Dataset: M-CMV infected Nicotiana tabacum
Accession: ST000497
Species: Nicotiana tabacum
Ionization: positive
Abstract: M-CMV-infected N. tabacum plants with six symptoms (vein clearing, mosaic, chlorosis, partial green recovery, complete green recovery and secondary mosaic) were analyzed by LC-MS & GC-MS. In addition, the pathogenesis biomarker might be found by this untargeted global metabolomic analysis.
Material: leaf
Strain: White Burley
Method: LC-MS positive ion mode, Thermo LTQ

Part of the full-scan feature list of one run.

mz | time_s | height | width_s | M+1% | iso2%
245.2 | 161 | 2.0e4 | 5 | - | -
725.5 | 161 | 1.8e4 | 9 | - | -
380.1 | 161 | 1.7e4 | 4 | - | -
493.7 | 161 | 1.4e4 | 3 | 44 | -
275.2 | 161 | 1.3e4 | 3 | - | -
290.9 | 161 | 3.2e4 | 6 | - | -
379.7 | 161 | 2.2e4 | 4 | - | -
150.1 | 162 | 6.2e4 | 8 | - | -
191.1 | 162 | 3.5e4 | 3 | - | -
174.1 | 162 | 3.0e4 | 3 | - | -
246.1 | 162 | 1.6e4 | 4 | - | -
333.1 | 162 | 4.9e4 | 2 | - | -
499.2 | 162 | 3.6e4 | 3 | - | -
702.1 | 162 | 2.6e4 | 2 | - | -
516.6 | 162 | 1.6e4 | 6 | - | -
235.1 | 162 | 1.5e4 | 6 | - | -
334.3 | 163 | 5.0e4 | 2 | 16 | -
336.3 | 163 | 2.3e4 | 2 | 36 | -
498.9 | 163 | 2.3e4 | 2 | - | -
166.1 | 163 | 2.1e4 | 5 | - | -
448.0 | 163 | 1.5e4 | 4 | - | -
157.1 | 163 | 1.4e4 | 6 | - | -
322.3 | 163 | 1.3e4 | 2 | - | -
357.3 | 163 | 5.0e4 | 2 | - | -
213.1 | 163 | 1.6e4 | 6 | - | -
713.6 | 163 | 1.4e4 | 2 | 51 | -
118.0 | 164 | 4.4e4 | 32 | - | -
212.2 | 164 | 4.1e4 | 2 | - | -
167.0 | 164 | 2.4e4 | 5 | - | -
465.4 | 164 | 1.8e4 | 2 | 21 | -
138.1 | 164 | 1.8e4 | 6 | - | -
158.1 | 164 | 1.5e4 | 5 | - | -
80.2 | 164 | 1.3e4 | 5 | - | -
84.0 | 164 | 4.9e4 | 5 | - | -
295.9 | 164 | 3.4e4 | 6 | - | -
85.1 | 164 | 3.0e4 | 5 | - | -
403.3 | 164 | 2.2e4 | 3 | - | -
148.1 | 164 | 2.1e4 | 5 | - | -
119.0 | 164 | 1.8e4 | 5 | - | -
265.2 | 164 | 1.7e4 | 2 | - | -
